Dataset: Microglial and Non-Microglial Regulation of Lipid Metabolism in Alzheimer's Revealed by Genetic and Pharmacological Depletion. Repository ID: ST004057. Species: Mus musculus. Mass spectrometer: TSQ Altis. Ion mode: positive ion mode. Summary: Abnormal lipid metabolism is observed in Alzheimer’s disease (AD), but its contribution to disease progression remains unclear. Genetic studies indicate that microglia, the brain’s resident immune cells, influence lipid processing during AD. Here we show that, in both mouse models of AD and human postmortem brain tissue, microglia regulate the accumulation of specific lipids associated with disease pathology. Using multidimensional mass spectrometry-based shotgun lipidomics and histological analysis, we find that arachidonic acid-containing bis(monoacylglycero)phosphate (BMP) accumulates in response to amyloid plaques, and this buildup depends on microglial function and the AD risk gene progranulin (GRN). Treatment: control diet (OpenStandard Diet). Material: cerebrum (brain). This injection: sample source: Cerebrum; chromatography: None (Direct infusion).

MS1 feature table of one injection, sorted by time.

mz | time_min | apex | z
875.4 | 0.10 | 2.0e5 | -
689.9 | 0.12 | 1.8e5 | -
843.4 | 0.13 | 2.0e5 | -
588.5 | 0.13 | 1.7e5 | -
534.1 | 0.13 | 1.6e5 | -
571.3 | 0.15 | 1.9e5 | -
891.1 | 0.15 | 1.8e5 | -
972.3 | 0.17 | 2.0e5 | -
672.0 | 0.17 | 2.0e5 | -
602.6 | 0.18 | 1.9e5 | -
648.3 | 0.18 | 1.9e5 | -
957.9 | 0.18 | 1.9e5 | -
991.0 | 0.18 | 1.9e5 | -
889.2 | 0.18 | 1.9e5 | -
666.1 | 0.18 | 1.7e5 | -
603.6 | 0.20 | 2.0e5 | -
992.3 | 0.20 | 2.0e5 | -
996.4 | 0.20 | 1.9e5 | 1
869.0 | 0.20 | 1.8e5 | -
644.7 | 0.20 | 1.5e5 | -
555.7 | 0.20 | 1.4e5 | -
615.8 | 0.22 | 2.0e5 | -
946.2 | 0.22 | 1.9e5 | -
907.6 | 0.22 | 1.9e5 | -
938.0 | 0.22 | 1.7e5 | -
595.9 | 0.22 | 1.5e5 | -
660.0 | 0.23 | 2.0e5 | -
644.1 | 0.23 | 1.9e5 | -
927.2 | 0.23 | 1.9e5 | -
523.1 | 0.23 | 1.9e5 | -
606.8 | 0.23 | 1.9e5 | -
708.1 | 0.23 | 1.7e5 | -
714.9 | 0.23 | 1.7e5 | -
638.9 | 0.23 | 1.6e5 | -
615.1 | 0.25 | 2.0e5 | -
858.2 | 0.25 | 1.9e5 | -
663.6 | 0.25 | 1.7e5 | -
642.0 | 0.25 | 1.7e5 | -
543.6 | 0.25 | 1.5e5 | -
866.0 | 0.25 | 1.5e5 | -
638.0 | 0.27 | 2.0e5 | -
998.4 | 0.27 | 1.9e5 | -
982.5 | 0.27 | 1.9e5 | -
609.9 | 0.27 | 1.9e5 | -
635.9 | 0.27 | 1.7e5 | -
896.8 | 0.27 | 1.7e5 | -
539.1 | 0.27 | 1.6e5 | -
626.1 | 0.27 | 1.4e5 | -
944.1 | 0.28 | 2.0e5 | -
878.1 | 0.28 | 1.9e5 | -
623.2 | 0.28 | 1.9e5 | -
655.0 | 0.28 | 1.7e5 | -
660.2 | 0.28 | 1.6e5 | -
593.9 | 0.28 | 1.4e5 | -
748.0 | 0.30 | 2.0e5 | -
719.6 | 0.30 | 1.8e5 | -
524.7 | 0.30 | 1.6e5 | -
611.4 | 0.30 | 1.4e5 | -
607.7 | 0.30 | 1.3e5 | -
966.0 | 0.30 | 1.3e5 | -
511.8 | 0.30 | 1.2e5 | -
606.0 | 0.30 | 1.0e5 | -
520.2 | 0.30 | 9.1e4 | -
667.4 | 0.32 | 1.4e5 | -
627.9 | 0.32 | 9.8e4 | -
515.0 | 0.32 | 8.4e4 | -
862.7 | 0.33 | 1.4e5 | -
949.1 | 0.33 | 1.4e5 | -
867.5 | 0.33 | 1.3e5 | -
620.5 | 0.33 | 1.1e5 | -
985.9 | 0.33 | 8.2e4 | -
698.9 | 0.35 | 1.3e5 | -
648.4 | 0.35 | 1.2e5 | -
636.8 | 0.35 | 1.0e5 | -
587.9 | 0.35 | 8.8e4 | -
570.9 | 0.35 | 8.5e4 | -
567.5 | 0.35 | 7.9e4 | -
582.9 | 0.37 | 1.6e5 | -
836.3 | 0.37 | 1.5e5 | -
899.7 | 0.37 | 1.5e5 | -
581.7 | 0.37 | 1.3e5 | -
651.0 | 0.37 | 1.2e5 | -
583.9 | 0.37 | 1.1e5 | -
875.3 | 0.37 | 1.1e5 | -
949.7 | 0.37 | 1.1e5 | -
976.9 | 0.37 | 1.0e5 | -
717.1 | 0.37 | 1.0e5 | -
983.6 | 0.37 | 1.0e5 | 1
856.4 | 0.37 | 1.0e5 | -
939.7 | 0.37 | 9.7e4 | -
578.5 | 0.37 | 9.7e4 | -
549.7 | 0.37 | 9.6e4 | -
704.2 | 0.38 | 1.7e5 | -
846.0 | 0.38 | 1.5e5 | -
688.8 | 0.38 | 1.3e5 | -
669.0 | 0.38 | 1.3e5 | -
556.1 | 0.38 | 1.2e5 | -
902.5 | 0.38 | 1.2e5 | -
535.9 | 0.38 | 1.1e5 | -
953.6 | 0.38 | 9.9e4 | -
